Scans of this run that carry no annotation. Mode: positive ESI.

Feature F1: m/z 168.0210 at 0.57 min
|peak_mz|relative abundance|
|-----|-----|
|93.985|8|
|100.001|100|
|100.059|9|
|100.987|13|
|101.007|23|
|101.997|34|
|108.017|84|
|109.013|36|
|110.001|18|
|110.979|6|
|111.005|10|
|121.986|7|
|131.010|7|
|138.017|13|
|138.994|7|
|150.057|6|
|150.089|7|
|151.996|15|

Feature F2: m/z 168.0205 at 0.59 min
|peak_mz|relative abundance|
|-----|-----|
|84.958|8|
|92.992|23|
|99.011|8|
|100.001|100|
|101.001|24|
|101.079|11|
|101.997|84|
|102.970|16|
|102.998|9|
|103.997|11|
|108.019|60|
|109.005|10|
|111.002|35|
|112.001|11|
|120.979|27|
|127.124|14|
|129.008|7|
|138.018|15|

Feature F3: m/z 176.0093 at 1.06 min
|peak_mz|relative abundance|
|-----|-----|
|72.992|3|
|86.004|14|
|86.111|4|
|86.993|7|
|95.010|100|
|95.999|5|
|97.976|4|
|104.014|53|
|107.003|5|
|113.020|3|
|116.004|31|
|117.000|6|
|118.031|3|
|118.989|3|
|125.012|10|
|137.001|3|
|146.006|12|

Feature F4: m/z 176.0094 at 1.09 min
|peak_mz|relative abundance|
|-----|-----|
|86.004|30|
|86.092|4|
|86.989|13|
|88.988|3|
|95.008|100|
|95.999|20|
|96.995|4|
|104.014|81|
|116.007|51|
|116.994|5|
|125.012|10|
|134.976|3|
|138.976|4|
|146.007|4|
|152.989|5|
|154.963|4|

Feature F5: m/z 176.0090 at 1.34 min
|peak_mz|relative abundance|
|-----|-----|
|78.000|4|
|86.004|38|
|86.992|5|
|87.989|5|
|95.009|100|
|96.000|9|
|102.953|4|
|104.014|76|
|105.015|5|
|108.001|8|
|116.006|45|
|116.125|7|
|125.010|12|
|125.998|4|
|129.008|4|
|146.007|5|

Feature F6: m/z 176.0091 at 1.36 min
|peak_mz|relative abundance|
|-----|-----|
|85.973|7|
|86.004|15|
|94.986|6|
|95.008|100|
|95.999|14|
|97.001|10|
|100.982|4|
|102.951|5|
|104.014|39|
|105.012|15|
|107.001|5|
|116.005|14|
|118.991|5|
|124.838|4|
|125.012|10|
|137.001|4|
|138.972|4|
|146.009|7|

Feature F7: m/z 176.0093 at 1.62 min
|peak_mz|relative abundance|
|-----|-----|
|74.971|5|
|76.997|5|
|78.011|5|
|86.004|39|
|86.994|24|
|89.922|7|
|95.008|100|
|95.061|8|
|96.006|42|
|104.014|80|
|105.011|5|
|108.010|7|
|116.004|45|
|116.996|5|
|118.990|6|
|125.012|32|
|146.009|21|
|152.994|6|

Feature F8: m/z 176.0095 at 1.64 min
|peak_mz|relative abundance|
|-----|-----|
|74.973|8|
|76.998|4|
|79.022|11|
|86.003|15|
|86.991|11|
|88.003|8|
|95.008|100|
|96.003|15|
|96.990|4|
|99.007|5|
|99.995|4|
|102.951|7|
|104.016|23|
|107.106|4|
|108.997|4|
|116.006|27|
|125.009|11|
|146.007|4|

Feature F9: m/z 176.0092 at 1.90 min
|peak_mz|relative abundance|
|-----|-----|
|76.999|5|
|86.003|16|
|86.987|5|
|95.009|100|
|95.999|14|
|99.007|4|
|104.013|33|
|116.005|30|
|116.992|7|
|125.011|13|

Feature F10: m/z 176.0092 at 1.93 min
|peak_mz|relative abundance|
|-----|-----|
|77.000|4|
|78.994|4|
|86.003|18|
|86.990|6|
|95.009|100|
|96.000|15|
|96.998|4|
|104.014|49|
|104.127|3|
|116.006|28|
|116.994|7|
|125.009|20|
|136.961|3|
|146.007|17|

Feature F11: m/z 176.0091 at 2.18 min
|peak_mz|relative abundance|
|-----|-----|
|77.987|10|
|79.022|4|
|86.003|20|
|86.995|8|
|95.009|100|
|95.066|4|
|96.011|4|
|97.001|4|
|104.015|51|
|105.009|3|
|107.995|8|
|116.008|12|
|117.002|3|
|118.000|4|
|118.055|4|
|125.010|16|
|146.007|15|
|161.992|5|

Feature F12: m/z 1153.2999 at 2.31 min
|peak_mz|relative abundance|
|-----|-----|
|283.059|100|
|284.063|15|
|445.112|7|
|577.155|26|
|578.158|6|

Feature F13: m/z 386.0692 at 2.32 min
|peak_mz|relative abundance|
|-----|-----|
|98.978|12|
|110.973|8|
|124.992|7|
|134.997|13|
|177.010|14|
|188.019|13|
|197.031|8|
|218.022|25|
|225.053|14|
|236.039|8|
|243.024|7|
|245.038|12|
|253.043|11|
|279.055|9|
|282.266|9|
|283.061|100|
|357.020|19|
|362.086|7|

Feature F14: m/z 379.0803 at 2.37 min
|peak_mz|relative abundance|
|-----|-----|
|98.975|9|
|116.987|8|
|157.067|8|
|158.997|12|
|164.048|8|
|169.026|8|
|181.032|57|
|190.041|9|
|194.997|12|
|202.019|11|
|211.037|31|
|219.021|8|
|220.039|9|
|269.035|9|
|269.078|100|
|270.078|11|
|326.018|8|
|353.039|10|

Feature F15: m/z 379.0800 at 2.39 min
|peak_mz|relative abundance|
|-----|-----|
|97.027|8|
|98.975|11|
|124.987|11|
|134.991|7|
|142.999|6|
|146.998|6|
|176.987|9|
|181.032|76|
|190.034|15|
|201.006|8|
|202.038|8|
|211.034|32|
|213.086|15|
|214.109|8|
|226.056|10|
|269.077|100|
|270.087|31|
|313.059|6|

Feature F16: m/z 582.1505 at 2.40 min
|peak_mz|relative abundance|
|-----|-----|
|128.988|4|
|135.043|5|
|269.079|100|
|270.087|15|
|288.057|22|
|289.054|4|
|297.060|13|
|343.049|14|
|367.046|5|
|385.060|5|
|435.106|17|
|582.147|22|

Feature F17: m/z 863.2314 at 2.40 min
|peak_mz|relative abundance|
|-----|-----|
|219.018|5|
|269.080|100|
|270.084|19|
|288.055|27|
|297.056|9|
|325.040|5|
|343.045|12|
|367.043|9|
|409.058|7|
|412.082|5|
|435.102|20|
|469.065|5|
|529.108|6|
|582.149|76|
|582.652|53|
|601.126|6|
|619.109|5|
|637.147|6|

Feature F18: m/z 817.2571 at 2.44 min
|peak_mz|relative abundance|
|-----|-----|
|79.021|4|
|85.027|4|
|145.064|16|
|173.057|21|
|189.053|15|
|201.053|4|
|203.069|30|
|204.072|4|
|229.049|7|
|247.060|100|
|248.064|11|
|249.067|3|
|409.113|39|
|410.116|5|
|415.139|12|
|577.202|5|

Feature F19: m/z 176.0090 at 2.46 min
|peak_mz|relative abundance|
|-----|-----|
|85.004|4|
|86.003|29|
|86.993|15|
|87.991|3|
|95.009|100|
|95.998|7|
|97.003|3|
|98.975|5|
|102.953|3|
|104.014|34|
|116.006|17|
|116.997|4|
|125.009|16|
|137.004|3|
|146.007|4|

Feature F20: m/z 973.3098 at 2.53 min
|peak_mz|relative abundance|
|-----|-----|
|145.063|18|
|173.058|24|
|189.053|24|
|201.055|5|
|203.068|29|
|229.048|4|
|247.059|100|
|248.061|16|
|282.085|27|
|283.091|9|
|313.105|34|
|314.108|4|
|397.128|22|
|398.129|6|
|409.113|32|
|410.118|7|
|415.136|10|
|577.191|5|

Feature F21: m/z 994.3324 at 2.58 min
|peak_mz|relative abundance|
|-----|-----|
|145.064|12|
|173.058|22|
|189.054|14|
|203.069|33|
|204.074|3|
|229.049|5|
|247.059|100|
|248.062|14|
|282.090|5|
|299.088|4|
|313.106|13|
|383.109|6|
|397.128|18|
|398.136|4|
|409.112|32|
|410.116|8|
|415.138|8|
|577.192|10|

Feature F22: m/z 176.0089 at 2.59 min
|peak_mz|relative abundance|
|-----|-----|
|77.988|6|
|78.991|3|
|86.001|18|
|86.993|4|
|94.981|3|
|95.009|100|
|96.009|15|
|104.015|46|
|106.999|3|
|107.988|4|
|116.004|36|
|117.982|4|
|118.002|4|
|125.012|28|
|125.999|4|
|129.011|4|
|146.006|8|

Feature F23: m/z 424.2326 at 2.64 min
|peak_mz|relative abundance|
|-----|-----|
|109.099|18|
|121.101|14|
|163.035|17|
|170.026|15|
|171.043|33|
|175.038|100|
|176.045|15|
|179.034|69|
|185.097|15|
|189.054|33|
|203.068|17|
|217.089|14|
|229.078|19|
|231.065|15|
|267.087|54|
|279.127|15|
|297.146|49|
|315.122|16|

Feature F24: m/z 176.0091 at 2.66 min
|peak_mz|relative abundance|
|-----|-----|
|76.997|9|
|77.989|5|
|79.014|5|
|86.002|20|
|86.992|6|
|95.008|100|
|95.058|3|
|95.999|16|
|104.014|66|
|106.046|3|
|116.006|19|
|125.010|18|
|146.005|3|

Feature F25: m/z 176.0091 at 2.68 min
|peak_mz|relative abundance|
|-----|-----|
|76.997|11|
|77.984|5|
|86.003|33|
|86.992|10|
|95.009|100|
|96.000|11|
|97.004|4|
|104.014|46|
|105.013|3|
|107.000|7|
|116.006|17|
|117.005|4|
|125.008|7|
|146.008|8|

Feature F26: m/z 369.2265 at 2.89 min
|peak_mz|relative abundance|
|-----|-----|
|81.069|20|
|105.069|17|
|111.080|17|
|121.068|15|
|128.063|19|
|139.042|12|
|139.075|12|
|149.061|19|
|155.089|14|
|165.128|11|
|167.071|100|
|168.078|24|
|175.114|13|
|188.044|12|
|197.084|12|
|222.022|12|
|227.069|23|
|333.203|18|

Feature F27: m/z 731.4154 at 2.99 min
|peak_mz|relative abundance|
|-----|-----|
|109.102|6|
|143.086|14|
|159.078|6|
|171.082|9|
|189.054|8|
|199.075|29|
|217.086|100|
|218.090|8|
|219.098|6|
|267.064|8|
|268.070|5|
|283.135|10|
|321.185|14|
|339.198|32|
|340.198|7|
|341.213|5|
|365.140|7|
|366.139|7|

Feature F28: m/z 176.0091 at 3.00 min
|peak_mz|relative abundance|
|-----|-----|
|72.992|4|
|76.991|9|
|77.987|9|
|86.003|32|
|86.041|5|
|86.993|10|
|87.999|5|
|95.010|100|
|96.000|12|
|104.016|76|
|107.986|8|
|108.996|4|
|116.005|59|
|118.003|11|
|125.012|9|
|126.011|5|
|146.010|19|

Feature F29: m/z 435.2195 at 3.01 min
|peak_mz|relative abundance|
|-----|-----|
|76.916|16|
|79.021|99|
|115.052|15|
|157.066|26|
|159.042|13|
|169.064|14|
|171.079|34|
|189.058|12|
|199.076|54|
|213.091|15|
|217.087|100|
|218.087|18|
|235.100|24|
|245.120|13|
|283.136|19|
|321.191|22|
|339.195|57|
|341.211|22|

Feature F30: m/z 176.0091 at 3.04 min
|peak_mz|relative abundance|
|-----|-----|
|77.988|9|
|83.013|4|
|86.007|32|
|86.995|17|
|87.995|11|
|89.893|4|
|90.002|5|
|95.009|100|
|95.997|10|
|104.015|61|
|106.999|13|
|108.008|4|
|109.985|4|
|116.004|21|
|117.001|4|
|117.999|6|
|125.011|6|
|146.009|7|

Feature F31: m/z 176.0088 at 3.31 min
|peak_mz|relative abundance|
|-----|-----|
|74.975|4|
|76.996|4|
|77.990|3|
|79.019|6|
|86.003|39|
|86.994|15|
|95.010|100|
|96.012|8|
|97.000|4|
|103.987|3|
|104.014|33|
|105.015|4|
|108.018|3|
|116.006|25|
|116.128|4|
|125.010|13|
|146.006|18|

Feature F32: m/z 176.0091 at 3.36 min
|peak_mz|relative abundance|
|-----|-----|
|76.998|42|
|86.001|32|
|86.994|7|
|95.009|100|
|95.997|12|
|96.995|4|
|104.014|83|
|105.000|5|
|105.017|4|
|116.005|26|
|116.992|4|
|118.988|4|
|119.922|3|
|122.005|6|
|126.014|6|
|146.008|12|
|147.009|5|
|151.073|3|

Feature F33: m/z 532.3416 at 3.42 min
|peak_mz|relative abundance|
|-----|-----|
|87.043|2|
|137.061|3|
|143.025|2|
|151.071|2|
|201.151|19|
|202.155|3|
|203.158|3|
|231.103|2|
|258.217|4|
|324.191|4|
|325.199|6|
|338.209|49|
|339.215|14|
|340.201|4|
|359.177|2|
|366.238|2|
|380.258|3|
|532.339|100|

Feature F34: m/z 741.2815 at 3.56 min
|peak_mz|relative abundance|
|-----|-----|
|97.066|10|
|139.111|36|
|199.014|68|
|200.019|10|
|201.014|16|
|209.057|6|
|233.041|7|
|263.081|5|
|267.080|17|
|281.044|18|
|301.109|6|
|337.104|100|
|338.107|20|
|359.223|6|
|360.217|5|
|387.173|19|
|405.182|50|
|406.185|17|

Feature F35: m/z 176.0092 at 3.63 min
|peak_mz|relative abundance|
|-----|-----|
|77.002|5|
|86.005|21|
|86.990|10|
|95.008|100|
|95.127|5|
|96.000|15|
|104.014|29|
|107.000|6|
|116.006|15|
|118.004|5|
|125.011|12|

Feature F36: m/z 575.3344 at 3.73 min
|peak_mz|relative abundance|
|-----|-----|
|137.058|11|
|149.021|3|
|299.160|100|
|300.166|19|
|317.175|5|

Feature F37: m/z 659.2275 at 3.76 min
|peak_mz|relative abundance|
|-----|-----|
|149.023|48|
|167.035|28|
|205.087|16|
|255.064|32|
|256.065|8|
|267.064|44|
|268.077|6|
|269.084|10|
|279.064|52|
|280.070|7|
|297.103|7|
|321.119|7|
|323.127|100|
|324.132|11|
|325.143|13|
|337.105|47|
|338.116|6|
|603.156|7|

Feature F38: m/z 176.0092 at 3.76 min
|peak_mz|relative abundance|
|-----|-----|
|76.998|5|
|86.005|53|
|95.010|100|
|95.996|9|
|96.108|5|
|104.015|74|
|107.001|8|
|116.005|30|
|125.009|8|
|138.979|3|
|167.037|4|

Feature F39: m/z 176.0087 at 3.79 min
|peak_mz|relative abundance|
|-----|-----|
|86.002|18|
|95.009|100|
|96.008|14|
|97.004|15|
|104.013|50|
|105.009|5|
|116.008|12|
|125.011|3|
|130.021|6|
|134.014|5|
|146.010|8|
|154.973|6|

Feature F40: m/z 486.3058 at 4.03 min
|peak_mz|relative abundance|
|-----|-----|
|79.054|27|
|81.070|54|
|91.055|74|
|93.070|46|
|95.086|29|
|105.070|53|
|107.085|35|
|121.101|49|
|131.085|33|
|133.101|36|
|135.117|45|
|145.102|29|
|147.117|58|
|187.148|22|
|229.194|28|
|247.203|25|
|289.215|36|
|349.236|100|

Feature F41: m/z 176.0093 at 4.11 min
|peak_mz|relative abundance|
|-----|-----|
|70.986|11|
|86.004|16|
|86.995|20|
|95.009|100|
|95.999|28|
|104.015|71|
|105.005|17|
|110.097|11|
|116.004|19|
|117.003|14|
|125.012|9|
|136.960|4|
|146.009|9|

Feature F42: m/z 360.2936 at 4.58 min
|peak_mz|relative abundance|
|-----|-----|
|79.020|100|
|83.085|20|
|86.052|11|
|100.078|9|
|107.086|6|
|121.102|4|
|125.089|6|
|135.116|8|
|151.144|4|
|163.143|8|
|177.164|7|
|181.001|5|
|198.186|4|
|247.244|13|
|265.252|18|
|281.154|5|
|282.276|52|
|283.295|6|

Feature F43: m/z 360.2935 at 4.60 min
|peak_mz|relative abundance|
|-----|-----|
|79.022|100|
|83.086|6|
|93.072|16|
|125.092|5|
|144.149|7|
|153.021|5|
|153.127|6|
|155.955|8|
|162.985|6|
|167.178|6|
|172.956|5|
|177.164|6|
|223.209|7|
|247.246|18|
|266.270|7|
|282.166|7|
|282.280|48|
|283.282|5|

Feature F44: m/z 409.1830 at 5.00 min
|peak_mz|relative abundance|
|-----|-----|
|116.053|63|
|117.055|3|
|118.047|4|
|128.108|3|
|128.141|6|
|130.068|5|
|172.115|100|
|173.125|6|
|204.088|68|
|205.089|8|
|355.123|5|

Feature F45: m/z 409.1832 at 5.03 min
|peak_mz|relative abundance|
|-----|-----|
|72.080|3|
|76.949|6|
|86.094|4|
|89.042|4|
|116.053|52|
|128.145|5|
|172.115|100|
|173.117|9|
|192.842|3|
|204.087|21|
|284.028|6|
|297.047|4|
|325.068|3|

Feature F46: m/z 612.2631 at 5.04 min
|peak_mz|relative abundance|
|-----|-----|
|72.078|9|
|89.040|5|
|89.063|6|
|116.052|49|
|130.074|8|
|148.026|7|
|153.987|5|
|166.913|6|
|172.116|100|
|204.088|70|
|236.061|16|
|255.064|12|
|267.066|82|
|268.071|21|
|391.194|28|
|435.153|5|
|457.238|9|
|469.225|5|

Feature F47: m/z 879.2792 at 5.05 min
|peak_mz|relative abundance|
|-----|-----|
|116.053|24|
|172.115|44|
|173.119|5|
|286.034|5|
|471.106|100|
|472.104|11|
|473.102|21|

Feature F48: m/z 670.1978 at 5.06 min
|peak_mz|relative abundance|
|-----|-----|
|116.051|11|
|128.141|5|
|172.115|8|
|205.005|11|
|279.044|3|
|281.041|3|
|313.122|5|
|464.112|12|
|465.119|13|
|466.112|100|
|467.109|17|
|468.106|13|

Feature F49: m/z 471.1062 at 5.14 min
|peak_mz|relative abundance|
|-----|-----|
|103.040|9|
|116.033|6|
|116.053|42|
|117.047|4|
|124.911|4|
|146.075|4|
|152.014|4|
|163.096|3|
|172.115|97|
|173.120|9|
|174.100|5|
|286.032|6|
|287.047|4|
|301.121|4|
|315.225|5|
|395.166|9|
|456.344|6|
|471.108|100|

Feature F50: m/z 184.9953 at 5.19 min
|peak_mz|relative abundance|
|-----|-----|
|93.961|15|
|100.965|7|
|124.989|10|
|133.997|7|
|136.919|10|
|137.929|20|
|140.929|11|
|141.922|8|
|151.906|9|
|153.960|100|
|154.994|33|
|155.949|31|
|156.923|9|
|156.941|22|
|163.959|16|
|163.995|8|
|166.942|19|
|170.982|6|

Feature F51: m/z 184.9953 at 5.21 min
|peak_mz|relative abundance|
|-----|-----|
|74.936|10|
|78.013|15|
|104.929|6|
|125.989|6|
|136.919|30|
|137.927|8|
|139.926|6|
|141.922|7|
|153.960|100|
|154.114|8|
|154.933|16|
|155.953|9|
|156.946|27|
|163.952|9|
|166.940|20|
|168.939|7|
|170.961|12|
|170.989|8|

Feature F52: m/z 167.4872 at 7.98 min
|peak_mz|relative abundance|
|-----|-----|
|78.017|11|
|79.000|14|
|87.020|21|
|90.996|11|
|100.003|100|
|101.001|21|
|101.950|12|
|102.000|67|
|102.997|24|
|103.996|11|
|108.018|54|
|109.006|62|
|111.011|16|
|117.019|15|
|119.005|10|
|120.984|22|
|138.999|13|
|155.956|45|

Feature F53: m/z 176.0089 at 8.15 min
|peak_mz|relative abundance|
|-----|-----|
|77.987|5|
|86.004|32|
|86.993|10|
|95.008|100|
|96.003|13|
|104.014|74|
|116.004|30|
|117.000|4|
|120.963|3|
|125.010|11|
|146.003|4|

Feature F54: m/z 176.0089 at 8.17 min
|peak_mz|relative abundance|
|-----|-----|
|86.003|28|
|95.008|100|
|96.001|8|
|104.014|48|
|106.010|3|
|116.007|20|
|137.001|6|

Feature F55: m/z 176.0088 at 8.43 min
|peak_mz|relative abundance|
|-----|-----|
|79.001|4|
|83.046|4|
|86.003|23|
|86.995|4|
|95.009|100|
|96.000|8|
|100.020|4|
|104.014|36|
|105.013|5|
|116.005|9|
|116.994|4|
|125.008|7|
|125.991|3|
|146.006|10|
|156.977|3|

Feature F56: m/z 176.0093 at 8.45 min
|peak_mz|relative abundance|
|-----|-----|
|79.023|4|
|86.002|18|
|86.988|3|
|91.978|3|
|95.009|100|
|96.001|4|
|104.013|57|
|107.003|13|
|109.024|4|
|109.988|5|
|116.006|15|
|116.999|4|
|117.998|4|
|146.011|6|

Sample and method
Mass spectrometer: Maxis II HD Bruker q-TOF
Preparation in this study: Pooled pure compounds per plate column, analysed by LC-ESI-MS/MS on a Maxis II HD Bruker q-TOF in positive mode with one LC method.
Material: (E)-1-(4-hydroxy-3-methoxyphenyl)dec-4-en-3-one
Run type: standard
Dataset: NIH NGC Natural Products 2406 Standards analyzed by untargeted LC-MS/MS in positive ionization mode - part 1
